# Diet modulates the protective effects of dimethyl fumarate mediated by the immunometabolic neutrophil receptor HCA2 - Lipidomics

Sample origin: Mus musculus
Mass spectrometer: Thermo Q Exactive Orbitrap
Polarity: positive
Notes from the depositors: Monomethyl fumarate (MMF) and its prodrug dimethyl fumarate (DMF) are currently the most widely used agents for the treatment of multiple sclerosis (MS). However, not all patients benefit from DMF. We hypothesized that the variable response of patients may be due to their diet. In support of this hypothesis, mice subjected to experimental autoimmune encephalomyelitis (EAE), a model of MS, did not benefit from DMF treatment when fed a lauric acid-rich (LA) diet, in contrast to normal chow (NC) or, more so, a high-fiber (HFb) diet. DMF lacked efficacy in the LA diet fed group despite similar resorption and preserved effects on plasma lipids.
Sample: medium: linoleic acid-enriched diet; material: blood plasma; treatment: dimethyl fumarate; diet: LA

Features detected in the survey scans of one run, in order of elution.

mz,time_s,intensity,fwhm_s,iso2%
973.594,1129,3.4e5,7,-
1520.283,1129,3.3e5,7,-
603.533,1129,2.7e5,11,-
827.588,1129,2.4e5,7,-
795.647,1131,9.5e6,21,15
1542.287,1131,1.4e6,8,57
1380.224,1131,1.1e6,21,45
1328.191,1131,8.6e5,7,-
575.503,1131,8.2e5,25,-
805.702,1131,8.1e5,7,-
811.623,1131,7.6e5,27,-
593.586,1131,6.8e5,10,-
619.601,1131,5.5e5,16,-
1406.235,1131,5.1e5,8,-
491.409,1131,5.1e5,10,-
654.638,1131,4.7e5,13,-
628.623,1131,4.5e5,9,-
658.646,1131,2.6e5,9,-
611.598,1131,2.3e5,9,-
633.579,1133,2.7e6,10,11
659.594,1133,1.8e6,10,9
1382.175,1136,4.4e5,7,-
1569.307,1136,2.8e5,14,-
635.538,1138,8.5e5,11,-
660.666,1138,3.7e5,11,-
599.504,1138,2.7e5,15,-
711.570,1139,3.3e6,10,-
700.659,1139,6.5e5,11,-
916.741,1139,4.3e5,11,-
1018.822,1139,4.1e5,12,-
921.696,1139,3.6e5,11,-
942.757,1139,2.7e5,13,29
832.713,1139,2.4e5,29,-
1040.802,1139,2.2e5,12,-
1106.874,1142,9.9e5,17,28
661.555,1142,3.6e5,11,-
947.711,1142,2.6e5,15,-
1351.375,1144,9.8e5,9,76
858.732,1144,9.6e5,26,32
1217.389,1144,7.2e5,12,67
1350.374,1144,7.1e5,7,-
1216.388,1144,5.8e5,7,-
545.457,1144,2.5e5,27,-
481.425,1145,7.2e5,10,-
865.689,1145,4.2e5,12,-
840.708,1148,1.2e7,10,-
845.663,1148,1.0e7,10,-
866.724,1148,8.1e6,12,22
731.617,1148,7.7e6,12,12
871.679,1148,7.2e6,12,-
726.661,1148,6.8e6,12,13
757.632,1148,5.3e6,12,14
752.677,1148,5.2e6,12,15
509.457,1148,1.6e6,12,-
861.638,1148,1.3e6,10,-
887.653,1148,9.2e5,12,24
535.472,1148,8.2e5,12,-
1132.890,1148,8.0e5,19,32
747.591,1148,6.3e5,12,13
773.607,1148,4.1e5,12,16
507.441,1148,3.8e5,12,-
1466.259,1148,2.7e5,12,-
882.728,1148,2.6e5,10,-
1580.306,1148,2.6e5,8,76
675.591,1148,2.3e5,12,-
735.570,1149,8.6e5,24,20
968.770,1149,7.0e5,15,26
689.586,1149,5.4e5,18,15
973.727,1149,5.4e5,16,24
798.732,1149,4.5e5,11,-
730.615,1149,4.2e5,16,-
874.727,1152,5.8e5,20,23
824.747,1152,3.4e5,11,-
803.637,1152,2.8e5,9,-
758.738,1152,2.4e5,8,-
892.741,1155,2.6e6,15,-
897.696,1155,2.3e6,14,-
778.693,1155,1.3e6,18,-
783.649,1155,1.3e6,18,16
687.570,1155,4.6e5,16,-
913.670,1155,3.3e5,13,-
804.708,1156,7.3e5,16,18
809.664,1156,6.9e5,13,13
939.686,1156,2.1e5,11,-
923.711,1158,1.4e6,16,22
969.837,1160,6.4e5,16,22
685.554,1160,2.7e5,13,-
1042.864,1160,2.5e5,8,-
995.855,1161,5.2e5,16,24
1016.848,1161,3.6e5,9,-
847.679,1163,1.0e7,10,18
949.726,1163,1.7e6,10,23
837.638,1163,1.2e6,7,-
863.653,1163,1.1e6,9,-
1425.392,1163,9.3e5,7,91
1424.392,1163,6.3e5,7,-
1290.406,1163,4.3e5,7,-
1647.356,1163,3.2e5,7,-
367.336,1163,2.5e5,9,-
887.730,1165,8.9e5,9,-
1001.736,1165,3.8e5,7,-
965.699,1165,2.2e5,7,-
1570.315,1167,3.1e6,11,-
1596.328,1167,1.7e6,18,-
882.775,1167,1.3e6,10,-
787.619,1170,8.2e6,12,28
1536.274,1170,2.3e6,12,57
995.788,1170,1.6e6,9,-
994.783,1170,1.6e6,9,-
1043.595,1170,1.5e6,10,-
829.603,1170,8.8e5,12,98
907.620,1170,8.7e5,10,-
571.471,1170,5.9e5,20,-
1020.833,1170,5.2e5,9,-
761.604,1172,6.1e6,12,19
944.768,1172,4.2e6,19,-
749.664,1172,4.2e6,10,-
813.615,1172,3.8e6,7,-
839.633,1172,3.6e6,9,-
807.716,1172,3.3e6,10,43
918.754,1172,2.7e6,29,-
1510.260,1172,2.5e6,10,72
782.699,1172,2.4e6,10,-
781.701,1172,2.4e6,12,-
1484.243,1172,2.0e6,12,71
975.607,1172,1.5e6,10,-
1017.579,1172,1.2e6,12,-
949.592,1172,1.2e6,12,-
881.605,1172,1.1e6,10,-
1563.284,1172,1.1e6,15,-
856.625,1172,9.3e5,12,-
628.373,1172,4.2e5,15,-
439.377,1174,1.1e7,10,-
1541.362,1174,9.1e6,15,59
577.518,1174,4.5e6,13,-
706.612,1174,2.3e6,13,-
369.350,1174,2.1e6,15,-
1434.209,1174,1.8e6,10,49
603.532,1174,1.7e6,15,-
1460.224,1174,1.0e6,15,71
1567.376,1177,4.1e6,11,62
711.568,1177,1.8e6,20,-
865.648,1177,1.4e6,12,-
802.698,1177,1.0e6,11,-
1158.901,1177,1.0e6,20,-
938.779,1177,1.0e6,18,-
775.680,1177,9.9e5,15,-
830.722,1177,8.8e5,22,-
848.762,1177,5.6e5,22,-
759.571,1177,4.9e5,20,-
601.518,1180,9.6e6,11,-
1598.349,1180,9.1e6,11,56
1624.364,1180,4.0e6,12,59
813.635,1180,3.4e6,10,-
839.651,1180,3.2e6,11,-
573.486,1180,2.8e6,14,-
1594.396,1180,2.2e6,11,-
848.680,1180,2.1e6,12,-
834.728,1180,1.2e6,11,-
1622.343,1180,8.9e5,20,-
859.751,1180,7.9e5,10,-
1648.362,1180,7.3e5,10,-
1001.624,1180,5.3e5,11,-
1069.610,1180,5.1e5,8,-
880.716,1182,4.2e6,9,20
863.690,1182,3.2e6,9,-
1499.406,1182,1.2e6,10,-
545.456,1182,7.9e5,21,-
1674.381,1182,7.6e5,13,98
860.742,1182,6.1e5,11,-
1367.420,1182,5.0e5,9,-
1161.920,1182,4.5e5,29,-
1662.352,1182,3.9e5,7,-
716.878,1182,2.2e5,26,-
970.785,1185,7.1e6,13,-
885.672,1185,3.6e6,9,18
1700.396,1185,6.9e5,19,-
857.742,1185,4.4e5,21,-
688.629,1185,2.4e5,9,-
1534.321,1185,2.2e5,11,-
975.740,1187,3.4e6,13,-
661.610,1187,7.5e5,11,-
991.714,1187,4.2e5,8,-
861.694,1187,4.0e5,16,-
835.677,1187,3.0e5,13,-
648.891,1187,2.5e5,26,-
1134.902,1188,1.3e6,19,-
915.684,1191,1.6e6,12,31
892.794,1191,3.7e5,21,-
729.637,1191,3.2e5,12,-
785.662,1193,9.7e6,13,13
869.742,1193,9.3e6,13,-
873.693,1193,8.0e6,13,-
811.678,1193,4.7e6,15,17
687.568,1193,2.3e6,13,-
563.503,1193,1.6e6,13,-
682.613,1193,1.5e6,10,13
941.699,1193,1.3e6,19,-
509.456,1193,1.3e6,13,-
914.780,1193,1.3e6,13,-
